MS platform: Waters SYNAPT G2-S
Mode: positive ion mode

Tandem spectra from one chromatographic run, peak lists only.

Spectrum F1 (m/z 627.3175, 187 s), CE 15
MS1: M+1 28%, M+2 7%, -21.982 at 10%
{627.3174(1000)|569.3117(169)|274.1413(109)|570.3131(60)|189.0579(31)|131.8228(25)|570.3234(22)|450.1751(21)|329.7921(19)|571.3152(15)|146.1002(14)|453.7646(12)|453.1875(12)|349.7266(11)|383.0189(11)|427.4442(11)|434.5225(11)|275.1432(11)|576.9075(11)|217.9933(11)|301.1562(11)|397.1644(11)}

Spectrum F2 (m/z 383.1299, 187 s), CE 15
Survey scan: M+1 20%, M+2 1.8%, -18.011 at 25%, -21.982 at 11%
{209.1122(1000)|369.0740(378)|217.0306(342)|191.1045(306)|209.1201(304)|279.0815(292)|152.0930(278)|195.0355(278)|207.0970(275)|193.0524(249)|259.0849(228)|210.1166(221)|191.1183(207)|283.1353(207)|306.0468(207)|342.1010(207)|360.6615(207)|197.9793(206)|175.0748(199)|282.8100(199)|347.9480(199)|365.1171(192)}

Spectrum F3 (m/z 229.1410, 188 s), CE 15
{132.9063(1000)|213.0694(910)|150.9140(847)|178.9471(741)|229.1402(708)|172.0776(699)|208.0808(699)|157.0976(633)|208.0666(593)|132.9018(583)|142.9294(571)|147.0169(571)|110.9761(550)|206.8227(550)|106.0629(508)|129.0648(508)|131.0846(508)|190.0621(487)|157.9755(466)|155.0880(444)|115.0532(423)|116.9504(423)}

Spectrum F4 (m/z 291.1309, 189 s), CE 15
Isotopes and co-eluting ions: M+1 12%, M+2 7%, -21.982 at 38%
{165.0720(1000)|197.0824(935)|137.0279(787)|162.1089(705)|118.0668(672)|159.0921(623)|172.8898(606)|193.0016(524)|193.0710(524)|161.0378(512)|227.1194(492)|161.0310(485)|144.0822(475)|157.9699(475)|127.0561(459)|162.0144(459)|149.0085(458)|233.1515(443)|250.0658(426)|267.1070(426)|215.0394(377)|206.9959(361)}

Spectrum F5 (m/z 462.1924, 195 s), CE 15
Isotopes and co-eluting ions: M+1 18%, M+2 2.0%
{462.1920(1000)|288.1070(742)|107.0765(633)|308.1804(563)|357.0543(534)|289.1133(523)|378.9789(514)|138.0503(480)|324.0510(465)|286.7658(445)|226.8727(396)|455.7456(396)|254.0387(386)|385.0116(376)|316.9531(366)|287.0221(356)|355.1600(356)|384.2347(356)|388.9921(356)|218.8053(346)|403.0841(346)|431.9342(346)}

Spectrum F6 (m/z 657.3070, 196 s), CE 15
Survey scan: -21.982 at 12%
{657.3079(1000)|657.3401(5)}

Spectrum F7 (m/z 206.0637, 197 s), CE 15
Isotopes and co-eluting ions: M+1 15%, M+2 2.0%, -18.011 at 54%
{130.0542(1000)|118.0538(494)|170.0452(305)|117.0458(246)|144.0699(211)|132.8941(157)|160.0575(145)|146.0476(142)|144.9434(136)|167.9053(132)|117.0521(110)|147.0670(106)|135.0970(103)|188.0519(101)|115.0462(91)|188.0594(67)|149.0821(66)|113.9684(63)|162.0398(60)|113.9403(60)|135.0862(59)|108.9484(57)}

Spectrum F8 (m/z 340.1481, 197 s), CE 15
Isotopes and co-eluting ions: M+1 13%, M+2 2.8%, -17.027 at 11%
{340.1458(1000)|188.8442(566)|235.9534(518)|257.9499(446)|203.0191(410)|246.1553(385)|133.9687(374)|154.9791(374)|130.9711(325)|139.0443(313)|299.2863(289)|315.0901(289)|138.9719(277)|168.0360(277)|175.9781(277)|216.9711(277)|133.0391(265)|144.9827(265)|157.0599(265)|218.0062(265)|106.0612(253)|154.0156(250)}

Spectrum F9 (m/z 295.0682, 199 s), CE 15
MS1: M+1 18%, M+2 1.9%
{267.0760(1000)|222.0586(814)|295.0686(706)|250.0515(637)|182.0552(566)|197.0674(475)|155.0459(434)|268.0791(423)|170.0555(418)|195.0494(346)|143.0475(311)|224.0725(251)|226.0680(233)|128.0376(231)|171.0616(196)|180.0395(185)|223.0615(184)|225.0579(165)|207.0482(151)|153.0308(149)|183.0576(142)|208.0326(140)}

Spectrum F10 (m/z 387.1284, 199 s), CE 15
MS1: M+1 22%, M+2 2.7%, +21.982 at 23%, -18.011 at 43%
{209.0965(1000)|177.0061(925)|175.1307(915)|368.7171(813)|246.1039(661)|284.0699(661)|340.9767(644)|121.0216(593)|153.9642(593)|342.0973(576)|136.0381(542)|171.8841(542)|233.0413(542)|230.9542(525)|158.0625(491)|171.8455(491)|177.0117(489)|222.0704(475)|367.8654(475)|224.0441(458)|381.9833(458)|132.0755(424)}

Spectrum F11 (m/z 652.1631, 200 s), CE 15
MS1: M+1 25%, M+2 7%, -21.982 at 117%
{300.1292(1000)|476.1459(845)|300.1369(385)|301.1309(324)|578.2379(204)|477.1507(197)|301.1375(158)|636.3957(157)|476.1321(147)|511.5480(139)|543.2063(139)|302.1362(133)|226.1248(130)|514.2946(114)|543.0517(111)|430.6716(108)|301.9607(105)|444.2743(102)|311.1554(99)|348.9943(99)|184.9378(90)|443.7042(86)}

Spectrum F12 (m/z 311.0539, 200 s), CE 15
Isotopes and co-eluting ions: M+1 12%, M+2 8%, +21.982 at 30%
{154.0489(1000)|156.0622(784)|228.0578(658)|108.0336(595)|128.0353(528)|245.0799(466)|250.8775(466)|223.0465(368)|143.0486(361)|188.0993(361)|198.0489(346)|147.0312(323)|209.8565(323)|146.0494(319)|107.0408(316)|145.0662(316)|133.9714(308)|187.0935(308)|127.0433(293)|156.0298(293)|170.0563(293)|159.9832(286)}

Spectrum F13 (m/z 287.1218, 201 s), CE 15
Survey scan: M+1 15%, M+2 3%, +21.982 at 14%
{151.0975(1000)|210.0826(898)|134.0609(760)|201.0862(746)|141.8841(656)|115.0504(639)|201.0804(635)|124.0241(622)|215.1047(604)|173.0694(553)|190.0483(535)|150.9554(518)|230.1081(517)|105.0600(500)|150.9036(500)|243.0687(500)|133.0551(483)|119.0397(449)|133.9784(449)|271.0693(449)|138.0128(448)|174.8865(432)}

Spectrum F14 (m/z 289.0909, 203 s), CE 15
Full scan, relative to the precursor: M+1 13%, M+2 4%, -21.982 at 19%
{119.0751(1000)|142.1206(812)|197.9744(550)|105.0616(525)|244.1877(513)|201.8989(500)|244.0730(500)|250.7991(500)|192.0681(488)|139.1862(475)|266.7474(462)|175.0587(450)|214.9901(450)|254.2911(438)|101.0953(425)|245.9494(425)|110.8634(412)|283.8437(400)|141.0098(387)|242.9619(363)|132.0652(350)|182.0348(350)}

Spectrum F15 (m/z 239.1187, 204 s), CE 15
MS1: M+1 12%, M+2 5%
{173.0567(1000)|134.0858(621)|107.0407(301)|158.0337(283)|234.0467(221)|106.0567(188)|119.0738(188)|128.0530(188)|131.0497(188)|139.1203(165)|143.0622(165)|130.0519(160)|100.9590(146)|164.8702(136)|184.0309(132)|169.0748(127)|100.8495(118)|155.9673(118)|156.8857(118)|137.0834(108)|228.0437(108)|159.0409(108)}

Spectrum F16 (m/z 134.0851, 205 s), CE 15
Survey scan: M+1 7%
{104.9411(1000)}

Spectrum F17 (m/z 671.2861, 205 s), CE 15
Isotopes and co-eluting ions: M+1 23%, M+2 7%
{671.2836(1000)|613.2924(250)|436.0910(79)|338.1765(71)|143.0427(67)|456.0824(67)|600.4590(67)|376.8284(62)|197.0281(54)|328.0857(53)|614.2921(52)|451.9651(51)|321.0526(46)|369.1275(46)|494.5738(46)|572.6231(46)|252.0405(45)|613.2745(42)|361.1230(42)|260.0157(40)|379.7991(40)|434.0895(40)}

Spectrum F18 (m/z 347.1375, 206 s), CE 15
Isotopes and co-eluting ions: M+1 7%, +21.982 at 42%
{173.0552(1000)|307.1018(849)|161.9999(759)|147.9787(725)|209.8579(711)|130.0539(692)|184.9793(670)|296.0926(648)|302.1479(648)|207.0925(625)|135.0701(603)|183.0191(581)|157.0407(558)|140.9736(536)|162.0479(536)|147.9737(472)|107.0750(469)|171.0237(469)|191.0685(469)|241.8131(469)|145.0899(447)|263.1120(447)}

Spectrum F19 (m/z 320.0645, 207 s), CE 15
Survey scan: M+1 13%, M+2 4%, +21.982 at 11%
{145.0218(1000)|168.9820(936)|160.0042(731)|265.3271(692)|121.8465(680)|131.0228(654)|287.1789(603)|291.1831(577)|102.0388(564)|184.0739(564)|132.0784(526)|265.0981(487)|258.2696(474)|281.0875(474)|145.0919(461)|194.0465(461)|214.8529(461)|266.8783(449)|130.0689(448)|192.9071(436)|107.9058(435)|194.0394(423)}

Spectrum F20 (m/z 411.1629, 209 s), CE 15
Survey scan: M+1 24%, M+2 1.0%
{235.1468(1000)|411.1634(307)|235.0760(260)|155.0038(250)|191.0567(241)|137.1212(227)|107.0418(217)|337.2597(165)|262.8121(160)|201.0002(156)|305.0735(142)|382.6602(142)|187.0211(132)|219.0101(127)|293.2040(123)|177.1486(123)|237.0250(113)|261.1506(113)|249.0577(109)|233.0588(104)|234.9838(104)|298.8055(104)}

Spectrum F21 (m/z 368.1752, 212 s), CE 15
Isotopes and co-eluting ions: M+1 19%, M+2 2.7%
{288.0598(1000)|195.1371(498)|199.0232(469)|221.1328(440)|214.1244(359)|147.0804(308)|110.9764(301)|189.9521(293)|308.1351(286)|191.1059(279)|242.0622(271)|119.0870(264)|195.0885(257)|128.9630(248)|260.0060(242)|146.9969(234)|224.9876(227)|256.0311(227)|289.0557(227)|166.0901(213)|212.8687(213)|303.1219(213)}

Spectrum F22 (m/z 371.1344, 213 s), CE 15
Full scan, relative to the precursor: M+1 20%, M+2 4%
{198.1445(1000)|195.1360(983)|285.0462(948)|203.1115(879)|207.9529(862)|149.0580(845)|288.0529(845)|335.9097(828)|250.1630(724)|208.0087(707)|236.0968(655)|250.8306(621)|168.1250(586)|218.8695(552)|143.0742(535)|152.1194(535)|239.8359(535)|197.1155(500)|323.6689(500)|132.9907(483)|235.1653(483)|248.8315(483)}

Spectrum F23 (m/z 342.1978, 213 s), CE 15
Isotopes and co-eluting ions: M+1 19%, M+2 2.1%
{170.0557(1000)|142.0643(681)|196.0210(635)|116.0709(623)|114.9693(519)|169.1233(519)|121.0998(496)|107.0833(450)|117.9873(450)|232.8972(450)|169.0267(438)|210.0225(438)|193.9898(392)|175.9786(381)|210.9219(381)|256.0215(381)|188.9860(369)|265.1000(369)|237.0987(346)|193.9204(312)|205.1218(312)|251.0460(312)}

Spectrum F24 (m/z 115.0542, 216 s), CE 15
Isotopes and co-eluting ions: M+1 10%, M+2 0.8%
{115.0544(1000)|115.1500(184)}

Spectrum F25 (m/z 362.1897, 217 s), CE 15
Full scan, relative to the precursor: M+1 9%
{103.0128(1000)|362.1911(984)|117.0701(969)|116.9095(875)|159.1188(875)|228.0335(781)|207.0117(766)|203.0011(750)|123.0078(703)|189.0934(703)|283.0446(531)|209.0248(500)|210.0206(500)|135.1129(484)|238.0960(484)|254.2899(484)|131.0838(482)|243.0518(453)|290.0708(453)|162.0116(438)|141.0170(422)|167.0149(422)}

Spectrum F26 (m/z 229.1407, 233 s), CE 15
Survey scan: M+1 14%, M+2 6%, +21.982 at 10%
{168.9236(1000)|132.9030(797)|130.9103(746)|161.1088(709)|190.9426(670)|153.0346(544)|148.0876(527)|223.0674(473)|186.0426(433)|121.0985(400)|191.9374(361)|185.0930(345)|114.9565(327)|142.0746(327)|134.0606(301)|145.9788(255)|159.0887(255)|229.1373(230)}

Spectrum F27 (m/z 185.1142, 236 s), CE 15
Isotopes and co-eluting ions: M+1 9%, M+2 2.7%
{133.0633(1000)|127.8895(853)|173.0797(794)|169.1375(735)|146.0728(676)|111.0169(618)|140.0682(579)|155.0895(529)|144.0919(441)}

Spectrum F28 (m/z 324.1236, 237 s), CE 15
{227.8860(1000)|130.0780(750)|203.1109(721)|221.9641(691)|143.0507(544)|176.0424(515)|305.0502(515)|173.0022(500)|173.0366(471)|230.1166(456)|147.9965(441)|177.0907(427)|201.0015(427)|245.8811(412)|135.9792(397)|191.0322(382)|238.8316(381)|319.8976(353)|209.8661(349)|161.0974(338)|207.8821(338)|287.0230(338)}

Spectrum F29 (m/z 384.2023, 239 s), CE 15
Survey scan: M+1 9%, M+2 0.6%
{384.2027(1000)|109.0890(164)|211.1343(121)|213.1587(120)|312.2453(119)|136.0466(87)|151.0763(84)|267.1178(81)|315.8570(73)|195.0712(67)|198.8322(67)|229.0633(62)|303.2079(61)|229.0313(59)|266.8436(58)|154.9771(56)|131.1755(55)|227.0329(53)|371.9077(53)|114.0559(51)|217.2538(51)|295.3126(50)}

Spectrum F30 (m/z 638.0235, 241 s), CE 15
{543.3221(1000)|145.0607(931)|613.8714(788)|175.1216(751)|159.1137(729)|214.0834(630)|141.1046(585)|613.3688(527)|638.0211(514)|232.0905(497)|227.1156(493)|526.2958(493)|632.3557(482)|175.1160(479)|486.2946(463)|183.1486(421)|117.0647(404)|112.0885(401)|115.0885(371)|487.2971(336)|590.3323(320)|196.0683(303)}

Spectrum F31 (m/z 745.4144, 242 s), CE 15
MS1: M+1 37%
{745.4075(1000)|369.1537(278)|575.3074(197)|630.6604(188)|503.9299(175)|277.0732(170)|217.2033(157)|639.9835(157)|492.0356(152)|626.9247(143)|680.0261(143)|248.2662(134)|350.0422(130)|398.1472(130)|529.0966(130)|639.0118(130)|600.8043(125)|573.1404(112)|561.1486(103)|677.2786(103)|324.1164(94)|535.0809(94)}

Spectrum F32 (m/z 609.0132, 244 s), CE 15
{183.1477(1000)|416.1587(852)|486.3070(796)|355.1695(727)|302.0365(628)|144.0796(559)|139.0870(517)|265.0963(517)|534.9443(517)|543.3211(509)|488.8751(503)|144.0641(475)|564.4503(475)|453.2720(461)|162.0993(447)|241.1375(433)|181.0729(419)|365.9826(419)|529.9263(419)|540.1127(419)|559.0381(419)|481.2410(405)}

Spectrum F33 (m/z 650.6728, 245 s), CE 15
{388.1365(1000)|650.6813(1000)|458.5620(769)|645.6697(718)|630.9973(705)|630.5727(679)|565.4238(666)|645.0134(628)|550.2701(616)|640.6692(590)|104.9631(577)|499.2962(577)|524.2708(500)|514.7301(487)|635.2737(487)|352.1183(474)|644.6750(460)|461.0856(449)|389.3655(410)|384.0193(398)|335.9171(385)|498.9535(385)}

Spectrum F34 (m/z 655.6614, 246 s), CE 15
{645.6581(1000)|622.6507(783)|180.0993(620)|310.0693(576)|464.4466(576)|626.0059(565)|615.6377(554)|353.1396(511)|227.0618(466)|139.0802(457)|422.0135(446)|542.6247(446)|624.6013(424)|235.1007(413)|247.0651(413)|599.0942(402)|230.1276(380)|479.2295(380)|478.0474(359)|645.9885(359)|580.9153(326)|195.1481(293)}

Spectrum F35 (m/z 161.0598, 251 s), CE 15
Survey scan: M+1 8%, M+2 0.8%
{161.0385(1000)}

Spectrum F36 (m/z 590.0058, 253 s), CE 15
{530.1713(1000)|443.2971(857)|536.3232(857)|363.2308(821)|159.1130(804)|477.9718(768)|139.0690(714)|395.1767(696)|371.1345(646)|125.0676(643)|156.0855(643)|234.0296(625)|451.5440(625)|345.0554(607)|536.7250(607)|500.3749(589)|334.1133(571)|366.7713(571)|471.1922(571)|312.1632(554)|115.0888(518)|366.1644(500)}

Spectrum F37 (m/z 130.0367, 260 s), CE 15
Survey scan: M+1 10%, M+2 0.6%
{130.0367(1000)|103.0312(81)|100.9391(75)|125.9897(75)|117.0339(48)|107.9670(41)|121.9620(40)|103.0839(32)|110.9974(32)|125.1195(26)|113.0896(25)|104.0343(23)|109.0272(23)|126.9344(23)|111.1385(22)|107.8952(21)|107.9491(20)|119.1046(20)|101.1135(19)}

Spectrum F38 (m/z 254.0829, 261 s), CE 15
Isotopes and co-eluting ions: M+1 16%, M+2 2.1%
{130.0191(1000)|142.0943(692)|199.0691(611)|131.0215(531)|145.8194(467)|188.9939(450)|137.9300(435)|130.0235(425)|141.0411(418)|133.0439(402)|217.0993(402)|180.0978(370)|214.9020(370)|146.9557(369)|178.8337(354)|125.0674(338)|112.9320(322)|122.0692(306)|158.9763(306)|169.9882(306)|180.1638(290)|141.9368(282)}

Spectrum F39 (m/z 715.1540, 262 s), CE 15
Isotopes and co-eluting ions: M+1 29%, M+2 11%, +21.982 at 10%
{539.1404(1000)|369.0737(887)|265.0612(833)|269.0495(682)|269.0421(447)|540.1502(409)|540.1420(372)|251.0427(371)|371.0902(308)|195.0910(302)|265.0682(282)|427.0255(266)|427.0376(265)|488.0314(223)|506.5566(223)|541.1519(214)|446.0402(214)|180.0325(190)|697.1199(186)|233.0531(186)|193.0751(185)|539.7928(181)}

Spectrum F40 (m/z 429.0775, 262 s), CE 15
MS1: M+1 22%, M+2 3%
{253.0853(1000)|429.0780(171)|254.0883(168)}

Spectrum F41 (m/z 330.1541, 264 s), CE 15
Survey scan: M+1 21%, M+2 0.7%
{141.0956(1000)|309.9267(257)|173.9497(215)|128.9372(181)|314.1433(166)|132.0601(155)|319.0540(147)|168.0761(144)|142.1035(140)|142.0982(132)|215.8275(132)|252.0332(132)|262.2642(128)|289.2885(121)|310.7720(121)|186.9419(117)|229.8316(113)|303.0989(113)|131.9998(110)|207.0376(110)|330.1588(107)|201.8442(106)}

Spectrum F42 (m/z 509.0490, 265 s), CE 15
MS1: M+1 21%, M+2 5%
{333.0574(1000)|291.7674(68)|337.0651(60)|509.0536(60)|317.0015(59)|263.1012(57)|335.0612(55)|224.9875(53)|352.9913(53)|222.9945(52)|288.9908(52)|338.0549(42)|384.7057(42)|445.0256(42)|229.0141(40)|230.0968(38)|126.9424(34)|137.0506(34)|401.9189(34)|440.5293(34)|151.9804(33)|207.0250(33)}

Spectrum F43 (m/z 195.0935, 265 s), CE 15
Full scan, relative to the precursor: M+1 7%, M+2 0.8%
{107.0258(1000)|112.0273(917)|113.9404(688)|171.8228(625)|110.0457(542)|123.0192(500)|105.0120(458)|195.0968(396)|164.8412(312)|172.0543(312)}

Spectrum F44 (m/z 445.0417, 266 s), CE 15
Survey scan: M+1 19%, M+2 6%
{269.0412(1000)|385.0300(797)|144.9844(780)|221.0810(614)|377.9209(614)|307.7883(598)|122.0670(564)|147.0505(564)|410.0425(564)|270.0514(515)|254.9367(498)|124.9488(481)|269.1141(481)|269.0504(452)|147.0815(448)|241.0453(432)|280.9330(415)|363.0520(415)|130.0220(398)|160.9348(398)|224.9908(398)|167.8902(382)}

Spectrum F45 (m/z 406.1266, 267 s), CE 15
{406.1282(1000)|295.9157(110)|237.9834(83)|361.2105(80)|384.7701(62)|231.0159(57)|231.0507(57)|309.7011(50)|397.1656(49)|247.0462(47)|362.9695(46)|388.6764(44)|227.2087(43)|301.7181(43)|210.9573(42)|277.2527(42)|306.6882(42)|350.9757(42)|392.9100(42)|172.0400(42)|375.4404(40)|188.1060(37)}

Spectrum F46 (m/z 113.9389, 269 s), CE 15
{109.6714(1000)}

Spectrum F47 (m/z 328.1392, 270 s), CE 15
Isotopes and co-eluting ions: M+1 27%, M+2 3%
{107.0631(1000)|209.8280(989)|105.0478(648)|125.0693(508)|199.0712(301)|203.0465(287)|161.0982(273)|291.7490(254)|131.0584(249)|109.0458(221)|180.0244(216)|230.7875(211)|227.8330(188)|176.9577(188)|245.8414(188)|179.0043(179)|227.8399(176)|121.0379(169)|210.8311(169)|107.1376(160)|103.0339(159)|177.0899(155)}

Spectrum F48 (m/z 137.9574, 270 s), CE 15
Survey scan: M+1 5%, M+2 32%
{102.7683(1000)}

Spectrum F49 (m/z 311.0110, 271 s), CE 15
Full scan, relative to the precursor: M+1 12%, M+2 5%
{107.0625(1000)|159.0810(824)|105.0476(807)|209.8302(693)|119.0607(691)|145.0341(621)|135.0876(520)|163.0789(498)|245.0534(406)|156.0471(405)|145.0697(397)|108.0217(372)|131.0574(342)|200.0807(338)|229.0712(338)|211.0659(304)|201.0822(300)|136.0904(296)|293.0759(296)|125.0131(287)|175.0733(275)|156.0421(267)}

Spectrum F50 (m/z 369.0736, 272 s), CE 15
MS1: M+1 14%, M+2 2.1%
{369.0737(1000)|193.0790(546)|194.0823(99)|198.9783(83)|216.9845(42)|266.0763(16)|198.9865(15)|259.1663(14)|280.2211(14)|195.0804(13)|162.9659(13)|122.9771(13)|195.0865(12)|315.1678(12)|323.0800(11)}

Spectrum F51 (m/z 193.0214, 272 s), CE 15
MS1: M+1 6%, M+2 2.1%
{136.0208(1000)|105.0470(979)|107.0266(915)|135.0159(766)|178.0348(644)|177.8414(617)|119.0271(596)|113.9392(575)|152.9511(488)|132.9392(468)|154.0449(468)|177.0316(468)|152.0273(447)|178.0406(444)|100.9503(404)|134.0780(404)|139.0336(319)|179.0979(319)}

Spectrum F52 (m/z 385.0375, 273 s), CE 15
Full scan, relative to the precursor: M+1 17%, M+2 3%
{183.9403(1000)|135.0338(646)|294.0059(646)|297.0368(646)|105.0493(600)|173.8638(431)|245.0455(431)|265.1067(400)|153.0317(369)|325.0258(369)|207.8313(354)|217.8224(338)|281.0486(338)|305.0630(323)|133.0753(292)|183.0264(292)|214.8724(277)|317.9535(277)|318.0899(261)|133.0690(246)|188.9795(246)|208.9683(246)}

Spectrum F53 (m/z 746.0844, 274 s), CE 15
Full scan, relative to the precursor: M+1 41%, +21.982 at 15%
{310.0230(1000)|266.0037(762)|292.0156(581)|292.0092(578)|401.0034(554)|107.0624(482)|403.0028(467)|399.9960(434)|225.0113(413)|575.9880(387)|279.0139(331)|139.9611(303)|364.0909(292)|223.9993(290)|403.0147(289)|553.0851(289)|470.9648(281)|297.0147(278)|460.0090(278)|400.9946(275)|279.0083(266)|267.0132(249)}

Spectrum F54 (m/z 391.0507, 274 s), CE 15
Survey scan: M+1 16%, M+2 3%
{391.0515(1000)|148.9904(290)|373.0453(190)|215.0567(180)|314.0609(118)|331.0418(116)|318.3707(114)|262.1516(97)|320.6886(93)|266.7352(89)|213.9556(87)|159.9787(85)|307.0905(83)|119.9883(81)|134.8620(81)|159.0816(81)|224.0569(70)|202.9512(66)|342.6714(66)|348.1490(64)|121.0014(62)|213.0408(62)}

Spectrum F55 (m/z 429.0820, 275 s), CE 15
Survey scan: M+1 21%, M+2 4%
{253.0891(1000)|254.0866(265)|391.0489(235)|281.0475(198)|112.9672(196)|269.0450(181)|325.0294(160)|239.2309(148)|126.9421(145)|375.6635(142)|302.8814(140)|401.1870(137)|330.8587(135)|188.0667(127)|215.0582(127)|253.0803(127)|152.9542(125)|187.9340(125)|211.1663(125)|327.1155(125)|151.9877(120)|395.7864(120)}

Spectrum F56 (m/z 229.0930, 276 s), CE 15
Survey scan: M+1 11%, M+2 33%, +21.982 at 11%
{132.8753(1000)|229.0910(936)|148.9053(459)|145.0743(376)|161.9949(312)|162.0801(293)|200.9996(266)|148.8813(238)|220.1904(229)|134.8712(220)|149.0637(220)|130.8961(182)|115.9433(174)|159.9216(174)|174.0910(174)|109.9342(165)|131.0587(163)|116.0829(156)|170.9742(147)|117.0556(138)|128.0352(138)|148.8903(138)}

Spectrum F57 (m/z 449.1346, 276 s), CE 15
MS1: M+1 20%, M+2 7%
{449.1363(1000)|277.1163(289)|100.9516(267)|275.0627(195)|148.0644(179)|264.0758(151)|130.0211(135)|427.7241(135)|204.0622(132)|248.9729(126)|274.0874(121)|306.1645(116)|278.0457(113)|182.0232(110)|228.0843(107)|252.9546(104)|246.0633(102)|144.0723(99)|227.0105(96)|275.0978(96)|302.0747(92)|244.9721(88)}

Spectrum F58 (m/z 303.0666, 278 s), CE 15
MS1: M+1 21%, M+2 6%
{229.0910(1000)|152.9866(824)|185.0253(797)|162.0624(703)|257.0724(643)|129.0396(628)|213.0189(595)|194.0862(581)|260.0726(541)|158.0722(527)|258.0827(527)|286.7364(527)|106.0440(500)|127.1041(500)|196.0751(500)|200.0107(500)|202.8381(473)|258.3215(446)|190.9797(432)|191.9588(432)|147.0531(419)|170.0618(419)}

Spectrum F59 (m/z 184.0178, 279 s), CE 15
{100.9365(1000)|102.9350(545)|142.0227(432)|139.0255(409)|157.0347(318)}

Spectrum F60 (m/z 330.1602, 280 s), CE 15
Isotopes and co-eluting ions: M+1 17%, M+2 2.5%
{330.1586(1000)|141.1004(555)|253.0913(257)|133.0754(208)|318.2754(159)|159.1960(133)|299.1077(133)|181.1462(131)|303.6923(124)|123.0940(105)|307.7756(98)|103.8785(90)|313.9941(88)|155.0624(84)|241.2538(82)|157.0172(82)|142.1034(78)|229.1209(78)|140.0369(77)|156.8595(75)|145.9376(74)|190.9968(73)}

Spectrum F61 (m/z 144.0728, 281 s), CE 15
{115.0307(1000)|144.0741(668)|132.8699(667)|144.0696(622)}

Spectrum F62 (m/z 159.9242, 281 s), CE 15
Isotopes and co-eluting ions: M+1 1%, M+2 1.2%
{145.0124(1000)|107.0487(806)|126.0188(738)|115.0272(604)|111.0024(599)}

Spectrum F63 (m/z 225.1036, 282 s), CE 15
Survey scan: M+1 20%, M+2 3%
{225.1024(1000)|195.0613(449)|149.8762(346)|210.0834(295)|173.0623(263)|144.9661(250)|206.9863(231)|121.0768(224)|167.0383(224)|145.8848(224)|132.8768(199)|114.9275(173)|152.8768(152)|149.8816(145)|113.1540(141)|177.0509(141)|197.0629(128)|213.2366(128)|167.8613(122)|164.9519(115)|139.0110(109)|105.0834(103)}
